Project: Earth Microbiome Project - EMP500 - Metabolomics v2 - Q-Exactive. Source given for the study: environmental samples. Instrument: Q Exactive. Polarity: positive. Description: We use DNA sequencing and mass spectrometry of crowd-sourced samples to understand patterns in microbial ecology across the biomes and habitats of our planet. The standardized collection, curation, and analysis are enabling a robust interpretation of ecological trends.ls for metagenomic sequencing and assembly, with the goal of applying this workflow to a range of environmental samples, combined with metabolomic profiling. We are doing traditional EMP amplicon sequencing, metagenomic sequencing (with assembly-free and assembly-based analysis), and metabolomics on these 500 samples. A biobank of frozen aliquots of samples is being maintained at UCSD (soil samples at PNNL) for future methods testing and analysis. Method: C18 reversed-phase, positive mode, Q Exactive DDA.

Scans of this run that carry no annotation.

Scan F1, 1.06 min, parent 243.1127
[
54.9953[5]
86.0965[7]
102.0912[20]
163.8639[7]
171.1850[7]
193.1382[17]
202.1075[10]
243.1126[100]
]

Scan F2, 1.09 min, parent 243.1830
[
81.0699[25]
84.0808[35]
102.0916[100]
193.1385[52]
202.1068[45]
243.1822[52]
]

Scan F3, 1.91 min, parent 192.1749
[
58.0656[7]
105.0699[8]
133.0648[20]
170.8379[6]
175.1123[12]
192.1746[100]
]

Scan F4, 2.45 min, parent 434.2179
[
70.0653[5]
121.0648[100]
150.0911[40]
160.1223[6]
434.2180[67]
]

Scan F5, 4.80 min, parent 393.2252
[
81.0699[8]
93.0699[8]
95.0856[7]
105.0696[7]
107.0855[8]
109.1014[6]
119.0854[6]
121.1008[6]
131.0858[6]
133.1011[8]
135.1164[6]
145.1012[9]
147.1169[6]
159.1168[5]
173.1322[6]
187.1483[6]
209.1150[5]
393.2257[100]
]

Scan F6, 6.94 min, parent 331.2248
[
55.0548[4]
67.0545[5]
69.0701[3]
81.0700[8]
93.0699[6]
95.0854[8]
105.0698[6]
107.0854[5]
109.1014[4]
119.0851[5]
121.1012[4]
133.1015[5]
147.1165[4]
161.0958[4]
203.1065[5]
285.1844[3]
313.1809[4]
331.2245[100]
]

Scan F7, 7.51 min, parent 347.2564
[
55.0548[2]
67.0544[2]
81.0701[4]
93.0697[3]
95.0853[4]
105.0701[3]
107.0856[2]
109.1010[3]
119.0856[3]
121.1013[4]
133.1007[2]
135.0808[2]
135.1171[3]
147.1169[2]
173.1325[3]
177.1272[3]
329.2109[2]
347.2561[100]
]

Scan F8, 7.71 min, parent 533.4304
[
69.0704[3]
178.0860[11]
179.0941[7]
180.1014[4]
206.0818[5]
225.1099[4]
226.1116[4]
267.1344[7]
512.5079[3]
533.4314[100]
]

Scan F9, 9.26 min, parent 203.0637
[
95.0857[10]
105.0699[11]
106.9776[5]
121.1003[6]
133.1007[8]
147.1171[9]
195.0071[6]
203.0635[100]
]

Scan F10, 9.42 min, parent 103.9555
[
58.0656[8]
62.9295[100]
88.8609[7]
]

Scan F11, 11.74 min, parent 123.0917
[
82.0652[3]
83.0606[2]
100.0032[1]
123.0916[100]
]

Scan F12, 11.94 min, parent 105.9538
[
60.9870[6]
64.9277[78]
78.9973[15]
97.0077[100]
99.0033[10]
]

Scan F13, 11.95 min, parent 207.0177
[
115.9641[100]
116.9720[6]
133.9747[41]
156.9908[4]
165.9909[7]
184.0015[11]
]

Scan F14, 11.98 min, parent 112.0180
[
70.9421[100]
71.9405[6]
88.0043[7]
88.9524[58]
89.0020[60]
97.0095[4]
98.0073[32]
106.9629[14]
]

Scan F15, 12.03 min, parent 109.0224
[
67.9352[75]
68.9430[5]
72.9374[14]
77.0013[9]
77.9990[10]
85.9456[3]
86.0065[88]
87.0041[100]
90.9477[9]
95.0117[9]
96.0093[10]
]

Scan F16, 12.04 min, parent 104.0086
[
60.9869[5]
62.9294[42]
78.9972[14]
97.0076[100]
99.0032[7]
]

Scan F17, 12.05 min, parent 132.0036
[
62.9294[47]
72.9374[100]
73.0286[6]
88.0042[34]
89.0019[17]
90.9032[45]
90.9477[56]
97.0091[25]
98.0072[9]
99.0032[50]
103.9555[4]
108.9138[5]
108.9583[13]
113.9636[58]
115.9639[6]
121.9660[37]
122.0191[92]
126.9244[4]
]

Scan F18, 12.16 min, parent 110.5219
[
68.9353[3]
72.9374[4]
77.9989[11]
87.0041[100]
88.0042[8]
90.9477[4]
96.0093[9]
97.0095[4]
]

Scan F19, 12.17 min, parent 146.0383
[
55.9349[6]
62.9294[9]
64.9276[7]
90.9480[4]
97.0078[15]
102.9894[7]
105.9538[6]
118.0643[5]
118.9673[13]
119.9753[4]
121.9663[28]
122.0192[100]
122.9624[5]
122.9696[15]
123.0229[74]
123.9643[50]
124.0151[39]
142.0259[4]
]

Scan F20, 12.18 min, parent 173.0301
[
90.9034[5]
99.0032[9]
122.0192[58]
131.9304[4]
131.9743[4]
132.0036[12]
149.9402[16]
149.9854[4]
150.0141[100]
]

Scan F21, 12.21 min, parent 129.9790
[
70.9420[6]
71.9295[3]
77.9989[11]
78.9970[4]
86.0065[6]
87.0041[100]
88.9525[9]
96.0093[12]
97.0076[27]
106.9631[4]
111.9683[6]
113.9637[27]
120.0233[6]
125.9610[5]
129.9792[3]
]

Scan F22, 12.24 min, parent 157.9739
[
78.9973[7]
97.0077[38]
106.9919[43]
125.0025[100]
]

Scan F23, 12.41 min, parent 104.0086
[
58.0656[6]
60.9869[5]
62.9295[5]
78.9972[15]
97.0076[100]
99.0033[6]
]
